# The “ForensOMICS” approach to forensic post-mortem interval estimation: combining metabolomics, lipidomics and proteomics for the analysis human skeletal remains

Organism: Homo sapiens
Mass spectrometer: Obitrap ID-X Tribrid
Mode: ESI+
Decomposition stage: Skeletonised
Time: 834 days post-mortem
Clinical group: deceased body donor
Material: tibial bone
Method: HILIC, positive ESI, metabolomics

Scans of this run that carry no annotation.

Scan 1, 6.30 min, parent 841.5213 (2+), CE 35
mz, rel. int.
147.3541, 100
147.3632, 88
147.3718, 73
173.4587, 75
236.9309, 61
443.1229, 58
841.5253, 99
993.6226, 60
1193.8485, 68
1641.3763, 67

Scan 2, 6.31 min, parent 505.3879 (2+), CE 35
mz, rel. int.
133.0852, 46
173.4536, 13
173.4626, 100
177.1115, 20
221.1371, 19
547.3297, 11
660.8353, 10
832.4097, 10
868.9458, 10
894.9691, 10

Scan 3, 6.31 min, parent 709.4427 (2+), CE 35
mz, rel. int.
133.0852, 100
147.3530, 26
147.3614, 24
147.3711, 19
173.4615, 36
177.1112, 40
221.1375, 24
552.3307, 18
608.3906, 20
664.4521, 29

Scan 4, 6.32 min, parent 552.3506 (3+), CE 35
mz, rel. int.
173.4627, 100
177.1113, 36
199.1237, 14
221.1374, 17
283.1729, 13
309.1896, 14
519.1325, 9
535.4545, 31
715.9628, 9
1574.9635, 11

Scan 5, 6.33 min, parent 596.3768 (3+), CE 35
mz, rel. int.
173.4581, 100
177.1112, 45
221.1376, 33
475.4893, 15
550.8152, 15
579.4811, 31
783.2181, 15
805.6391, 15
869.8778, 16
1424.0878, 15

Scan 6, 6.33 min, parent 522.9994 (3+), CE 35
mz, rel. int.
133.0853, 100
147.3560, 20
147.3649, 19
147.3739, 20
173.4577, 21
177.1112, 42
199.1244, 25
221.1373, 50
323.6280, 14
1034.1177, 13

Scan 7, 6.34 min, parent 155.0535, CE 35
mz, rel. int.
50.9438, 36
73.0756, 41
76.8839, 34
83.0624, 37
95.0601, 100
115.0393, 35
119.9722, 39
137.0703, 66

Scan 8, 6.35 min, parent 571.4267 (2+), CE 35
mz, rel. int.
133.0851, 100
147.3448, 22
147.3538, 22
147.3631, 23
173.4569, 22
173.4640, 29
177.1114, 47
199.1241, 25
221.1370, 29
563.4183, 25

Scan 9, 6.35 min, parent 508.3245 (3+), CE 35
mz, rel. int.
133.0851, 90
173.4625, 100
177.1113, 26
199.1239, 21
221.1374, 28
353.2159, 13
483.9035, 13
491.4287, 34
1267.1935, 14
1488.1510, 14

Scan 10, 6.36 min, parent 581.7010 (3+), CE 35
mz, rel. int.
173.4610, 100
177.1113, 41
221.1377, 30
223.8492, 12
265.1643, 16
282.2781, 27
339.1642, 19
537.5337, 24
940.6423, 15
1156.7850, 12

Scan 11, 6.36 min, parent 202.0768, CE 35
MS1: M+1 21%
mz, rel. int.
59.9743, 3
79.9236, 3
99.0636, 3
102.0904, 3
158.1702, 3
202.0768, 100

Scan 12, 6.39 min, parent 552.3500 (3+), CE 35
mz, rel. int.
147.3448, 28
147.3537, 28
147.3631, 36
147.3720, 28
173.4579, 45
177.1113, 100
199.1246, 44
221.1372, 65
243.1505, 40
535.4561, 32

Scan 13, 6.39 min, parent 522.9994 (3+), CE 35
mz, rel. int.
133.0852, 100
155.0983, 16
173.4568, 81
173.4662, 49
177.1113, 67
199.1244, 24
221.1373, 41
243.1504, 20
309.1888, 20
593.1228, 17

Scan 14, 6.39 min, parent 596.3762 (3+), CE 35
mz, rel. int.
173.4550, 40
173.4644, 100
173.7914, 16
177.1115, 73
199.1236, 24
221.1373, 63
273.4596, 16
579.4796, 70
1765.9133, 24
1782.6681, 21

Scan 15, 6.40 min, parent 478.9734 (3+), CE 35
mz, rel. int.
124.0799, 26
133.0853, 100
147.3494, 29
147.3605, 38
147.3693, 33
173.4586, 35
177.1112, 66
221.1374, 49
361.1497, 24
994.8320, 26

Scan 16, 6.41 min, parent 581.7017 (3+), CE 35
mz, rel. int.
173.4572, 100
173.4666, 37
177.1113, 62
199.1243, 39
221.1372, 28
282.2783, 34
283.1744, 23
537.5339, 38
1506.3979, 18
1722.7671, 20

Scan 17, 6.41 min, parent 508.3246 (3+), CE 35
mz, rel. int.
133.0852, 86
155.0987, 11
173.4611, 100
177.1113, 59
199.1243, 13
221.1373, 28
361.7304, 12
491.4299, 24
828.5071, 12
1094.4675, 13

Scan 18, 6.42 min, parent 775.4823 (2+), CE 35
mz, rel. int.
133.0852, 100
173.4626, 25
177.1115, 41
199.1248, 16
221.1376, 22
243.1507, 13
406.3623, 12
645.6841, 12
733.1608, 11
844.8940, 13

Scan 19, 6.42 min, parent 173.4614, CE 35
mz, rel. int.
79.1625, 46
83.1494, 48
100.5786, 50
103.2788, 55
130.9137, 46
147.3483, 91
147.3583, 100
147.3681, 67
147.3780, 45
173.4584, 88

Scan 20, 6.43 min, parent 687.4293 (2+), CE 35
mz, rel. int.
133.0852, 46
173.4606, 100
177.1110, 24
221.1358, 11
254.1171, 8
259.0200, 9
265.5716, 9
526.9358, 9
719.7296, 9
865.9794, 9

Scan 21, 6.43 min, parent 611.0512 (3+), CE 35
mz, rel. int.
173.4563, 100
173.4659, 77
177.1112, 74
199.1241, 34
221.1374, 39
318.1392, 20
353.2136, 21
402.2361, 19
570.7078, 24
916.5623, 24

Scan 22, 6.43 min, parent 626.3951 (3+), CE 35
mz, rel. int.
173.4629, 95
177.1111, 100
265.1625, 43
374.3824, 40
394.8502, 39
630.9595, 43
686.1457, 39
977.0055, 40
1057.6777, 47
1312.7889, 40

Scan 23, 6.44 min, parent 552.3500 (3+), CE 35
mz, rel. int.
155.0979, 21
173.4555, 61
173.4648, 100
177.1112, 79
199.1242, 51
221.1376, 57
283.1738, 20
535.4536, 54
853.3813, 21
1258.1045, 25

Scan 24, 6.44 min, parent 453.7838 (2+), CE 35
mz, rel. int.
173.4630, 100
290.7968, 28
308.8063, 40
318.7914, 58
336.8009, 56
363.7883, 87
381.7998, 44
395.3619, 39
408.7855, 31
635.1031, 26

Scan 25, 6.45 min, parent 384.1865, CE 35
mz, rel. int.
65.6758, 15
70.0646, 17
86.9841, 15
117.5290, 18
119.1923, 15
142.1183, 16
173.4633, 100
291.4894, 16

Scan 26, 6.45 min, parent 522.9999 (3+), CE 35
mz, rel. int.
133.0852, 71
173.4624, 100
177.1114, 42
199.1248, 14
221.1375, 34
275.8264, 9
312.6228, 9
327.8466, 9
359.5745, 8
718.6080, 10

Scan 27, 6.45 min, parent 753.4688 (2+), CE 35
mz, rel. int.
133.0852, 100
147.3391, 24
147.3486, 33
147.3583, 36
147.3674, 26
173.4638, 26
175.0951, 34
177.1115, 43
221.1378, 25
1463.5808, 23

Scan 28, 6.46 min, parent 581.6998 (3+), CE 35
mz, rel. int.
173.4550, 41
173.4643, 100
177.1114, 48
199.1244, 27
221.1374, 30
282.2776, 25
397.2420, 14
442.8600, 15
479.0259, 14
537.5333, 35

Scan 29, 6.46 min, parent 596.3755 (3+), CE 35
mz, rel. int.
147.3499, 46
147.3583, 53
147.3670, 46
173.4633, 49
177.1117, 97
178.1152, 37
199.1246, 64
221.1380, 80
243.1512, 39
579.4821, 100

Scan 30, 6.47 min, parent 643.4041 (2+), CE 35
mz, rel. int.
133.0852, 77
173.4586, 100
177.1112, 38
221.1373, 20
243.1499, 15
265.1624, 12
353.2153, 13
444.7512, 11
526.9736, 12
894.1002, 13
